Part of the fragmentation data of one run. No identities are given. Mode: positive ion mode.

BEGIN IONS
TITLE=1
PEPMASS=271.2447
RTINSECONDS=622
81.0698 838
107.0838 999
124.0855 870
149.1360 677
159.1059 806
END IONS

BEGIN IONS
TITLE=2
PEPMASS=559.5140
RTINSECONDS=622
81.0334 39
133.1020 49
145.0892 47
242.2977 41
449.2030 42
458.2742 44
502.7148 43
556.5381 65
557.3725 44
559.5207 999
END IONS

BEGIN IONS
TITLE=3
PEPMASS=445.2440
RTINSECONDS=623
125.0277 75
313.1249 42
359.0264 50
399.2302 139
404.2312 46
431.3494 46
442.2861 91
443.2528 42
443.3267 100
445.2477 999
END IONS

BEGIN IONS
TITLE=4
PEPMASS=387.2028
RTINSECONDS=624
90.9654 54
283.1667 67
287.1922 52
341.1939 149
367.2581 63
376.1821 77
385.2097 54
385.2613 166
385.3246 72
387.1986 999
END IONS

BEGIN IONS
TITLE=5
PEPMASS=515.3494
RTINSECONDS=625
98.9872 43
133.0642 51
223.1065 49
253.1361 62
261.2311 51
264.8247 49
441.0741 45
512.4272 54
513.4271 103
515.3538 999
END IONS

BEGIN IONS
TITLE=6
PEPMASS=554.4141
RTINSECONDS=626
87.0441 590
133.0841 704
154.0945 749
177.1162 636
204.1015 999
349.2549 613
349.3255 568
355.2029 568
512.9389 590
552.5989 568
END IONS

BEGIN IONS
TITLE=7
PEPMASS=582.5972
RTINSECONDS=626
189.0725 79
233.0406 76
282.2804 999
437.2838 92
479.3513 142
537.5317 717
538.5374 211
568.4351 84
579.8975 100
580.8622 79
END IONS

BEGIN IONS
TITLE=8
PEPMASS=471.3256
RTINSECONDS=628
81.0682 75
129.0714 58
136.1217 56
172.1420 61
231.2123 56
277.2135 131
468.4339 58
469.2841 61
469.4261 91
471.3289 999
END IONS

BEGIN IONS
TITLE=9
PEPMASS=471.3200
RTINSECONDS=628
97.1042 102
333.2660 71
358.9830 45
399.3931 73
425.2957 73
468.5341 142
469.3116 52
469.5233 66
471.3271 999
END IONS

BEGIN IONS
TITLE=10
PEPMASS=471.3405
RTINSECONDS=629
140.1473 577
143.0453 821
184.9060 888
239.1848 510
335.2104 577
408.2295 777
414.2735 888
453.3027 577
469.3013 644
469.3420 999
END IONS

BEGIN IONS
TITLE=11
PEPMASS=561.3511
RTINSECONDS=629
321.1661 25
457.2735 21
515.3243 52
559.3795 177
559.4433 28
559.5162 999
END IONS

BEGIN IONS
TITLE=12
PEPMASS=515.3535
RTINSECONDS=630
89.0577 112
171.1391 93
458.2722 74
467.3742 96
479.3188 74
512.4356 131
512.5049 74
513.2748 87
513.3497 147
515.3559 999
END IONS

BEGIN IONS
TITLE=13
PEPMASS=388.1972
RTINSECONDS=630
219.0132 144
253.1836 166
295.2040 197
333.1568 242
338.7459 121
341.1989 416
386.2956 121
388.2005 999
END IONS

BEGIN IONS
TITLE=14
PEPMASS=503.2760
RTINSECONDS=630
87.0428 519
209.1626 324
236.0545 273
251.1774 350
335.1427 311
341.1918 337
386.2672 363
429.2785 350
457.2980 753
501.3393 999
END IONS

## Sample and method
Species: Homo sapiens
Acquired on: maXis impact HD
Preparation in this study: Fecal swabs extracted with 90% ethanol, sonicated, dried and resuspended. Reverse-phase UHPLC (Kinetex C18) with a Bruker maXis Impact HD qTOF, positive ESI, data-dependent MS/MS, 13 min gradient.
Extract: 90% ethanol-water
Material: stool (fecal swab)
Method: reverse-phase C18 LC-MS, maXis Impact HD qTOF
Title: American Gut Phase 1 - Metabolomics
Keywords: human, stool, fecal, metabolome
Accession: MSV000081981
